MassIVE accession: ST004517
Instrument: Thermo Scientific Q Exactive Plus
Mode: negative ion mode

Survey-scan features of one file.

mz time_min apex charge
285.208 11.83 4.2e5 1
1063.502 11.83 2.8e5 1
403.249 11.83 2.3e5 1
490.354 11.83 2.0e5 -
183.849 11.83 1.8e5 -
323.187 11.84 3.1e5 -
1107.509 11.84 2.0e5 1
185.846 11.84 1.3e5 -
399.149 11.84 1.0e5 -
469.227 11.85 1.1e6 1
327.218 11.85 1.1e6 1
315.064 11.85 5.4e5 1
483.333 11.85 3.8e5 1
1151.536 11.85 1.9e5 1
1195.563 11.85 1.3e5 1
400.081 11.85 1.1e5 -
495.333 11.87 5.7e5 1
395.190 11.87 1.4e5 1
187.134 11.87 1.2e5 -
554.348 11.87 1.2e5 1
535.274 11.88 1.1e6 1
464.219 11.88 3.9e5 1
418.214 11.88 1.5e5 1
423.276 11.88 1.1e5 -
408.297 11.90 5.2e5 1
89.024 11.90 5.2e5 -
452.323 11.90 3.7e5 1
659.171 11.90 1.2e5 1
473.109 11.90 1.1e5 -
599.252 11.90 1.0e5 1
325.202 11.90 8.3e5 1
327.266 11.90 1.9e5 -
313.018 11.90 1.5e5 1
553.296 11.90 1.1e5 -
146.966 11.91 7.3e5 -
101.981 11.91 6.0e5 -
155.874 11.91 2.8e5 -
124.002 11.91 2.5e5 -
185.950 11.91 2.0e5 -
84.991 11.91 1.7e5 -
286.203 11.91 1.6e5 1
290.198 11.91 1.4e5 1
157.872 11.91 1.4e5 -
191.008 11.91 1.1e5 -
329.234 11.92 3.0e5 1
168.987 11.92 1.2e5 -
129.976 11.92 9.7e4 -
165.892 11.92 8.8e4 -
309.207 11.93 4.0e5 1
102.949 11.93 1.6e5 -
207.919 11.93 1.2e5 -
297.171 11.94 4.1e5 1
515.305 11.94 2.4e5 1
539.230 11.94 1.7e5 -
197.808 11.94 1.4e5 -
195.811 11.94 1.3e5 -
467.280 11.95 9.1e4 -
553.339 11.95 9.0e4 -
418.263 11.95 9.0e4 -
173.018 11.97 6.2e5 -
387.287 11.97 4.6e5 1
193.087 11.97 2.5e5 -
510.086 11.97 2.2e5 1
301.239 11.97 1.6e5 -
168.887 11.97 1.4e5 -
427.215 11.97 1.3e5 -
557.314 11.97 9.3e4 1
571.167 11.98 1.0e6 1
327.218 11.98 9.9e5 1
943.529 11.98 6.1e5 1
965.511 11.98 5.9e5 1
160.842 11.98 5.8e5 -
313.239 11.98 5.2e5 1
162.839 11.98 5.0e5 -
311.223 11.98 4.1e5 1
556.258 11.98 3.2e5 1
84.009 11.98 3.0e5 -
117.812 11.98 2.8e5 -
529.285 11.98 2.1e5 1
164.836 11.98 2.0e5 -
590.246 11.98 2.0e5 1
143.865 11.98 1.9e5 -
96.960 11.98 1.8e5 -
417.183 11.98 1.3e5 -
639.155 11.98 1.3e5 1
470.907 11.98 1.2e5 1
359.281 11.98 1.1e5 -
561.213 11.98 1.0e5 1
734.327 11.98 9.7e4 2
169.026 11.98 8.8e4 -
413.164 11.99 8.3e5 1
960.556 11.99 3.3e5 1
96.958 11.99 1.7e5 -
97.439 11.99 1.7e5 -
501.093 11.99 1.3e5 -
556.219 11.99 1.3e5 1
578.240 11.99 1.2e5 1
877.565 11.99 1.2e5 1
471.584 11.99 9.2e4 -
122.894 11.99 8.7e4 -
214.880 12.00 1.1e6 1
475.268 12.00 4.5e5 1
492.297 12.00 4.1e5 1
210.867 12.00 3.6e5 -
241.899 12.00 3.2e5 -
470.276 12.00 2.5e5 -
553.211 12.00 2.5e5 1
141.868 12.00 2.4e5 -
531.300 12.00 2.3e5 1
513.290 12.00 2.1e5 -
191.855 12.00 1.7e5 -
237.886 12.00 1.5e5 -
451.216 12.00 1.4e5 -
443.257 12.00 1.3e5 -
212.865 12.00 1.2e5 -
185.866 12.00 8.8e4 -
461.291 12.01 5.0e5 1
285.207 12.01 3.4e5 1
499.237 12.01 3.3e5 1
447.134 12.01 2.4e5 -
481.318 12.01 2.4e5 1
619.278 12.01 1.7e5 1
315.182 12.01 1.6e5 -
541.321 12.01 1.4e5 -
536.276 12.01 9.0e4 -
511.274 12.02 5.7e5 1
425.201 12.02 4.7e5 1
511.328 12.02 3.5e5 1
406.268 12.02 1.9e5 -
637.289 12.02 1.6e5 -
291.070 12.02 1.1e5 -
239.060 12.04 9.4e5 -
294.620 12.04 7.1e5 2
506.312 12.04 1.8e5 1
223.028 12.04 1.8e5 -
300.255 12.04 1.7e5 -
378.286 12.04 1.4e5 -
240.059 12.04 1.3e5 -
241.057 12.04 1.0e5 -
557.279 12.04 9.6e4 -
601.220 12.04 9.5e4 -
479.302 12.04 9.2e4 -
334.260 12.05 2.7e5 -
368.190 12.05 1.7e5 -
265.109 12.05 9.4e4 -
449.328 12.06 1.4e5 1
495.297 12.06 1.1e5 -
253.109 12.06 9.0e4 -
449.291 12.06 8.8e4 -
465.322 12.07 3.9e5 1
243.160 12.07 3.7e5 1
553.339 12.07 3.6e5 1
522.344 12.08 5.2e5 1
499.310 12.08 3.4e5 -
343.104 12.08 1.9e5 -
328.162 12.08 1.3e5 2
168.987 12.08 1.3e5 -
192.929 12.08 1.1e5 -
146.939 12.09 8.8e5 1
101.981 12.09 5.5e5 -
185.950 12.09 2.1e5 -
500.324 12.09 2.1e5 1
551.322 12.09 1.7e5 1
258.916 12.09 1.6e5 -
336.859 12.09 1.1e5 -
473.304 12.09 1.0e5 -
129.976 12.09 1.0e5 -
315.064 12.10 8.9e4 -
192.911 12.10 8.7e4 -
383.071 12.11 2.1e5 -
259.192 12.11 1.8e5 -
415.104 12.11 1.5e5 -
581.241 12.11 1.2e5 1
509.258 12.12 3.5e5 1
207.919 12.12 1.5e5 -
299.187 12.12 1.2e5 -
640.319 12.13 2.6e5 1
311.223 12.13 1.9e5 1
435.276 12.13 1.4e5 1
286.203 12.13 1.3e5 -
326.904 12.13 1.0e5 -
497.349 12.14 5.9e5 1
427.180 12.14 2.8e5 1
124.002 12.14 1.8e5 -
492.334 12.14 1.6e5 1
253.145 12.14 1.4e5 -
285.207 12.14 1.1e5 -
223.134 12.15 6.0e5 1
538.321 12.15 3.2e5 1
463.307 12.15 1.3e5 1
513.253 12.15 9.1e4 1
178.881 12.16 2.9e5 -
451.216 12.16 2.9e5 1
255.161 12.16 1.7e5 -
84.991 12.16 1.4e5 -
180.879 12.16 1.3e5 -
197.808 12.16 1.1e5 -
313.239 12.16 1.0e5 -
220.814 12.16 9.5e4 -
115.921 12.16 9.1e4 -
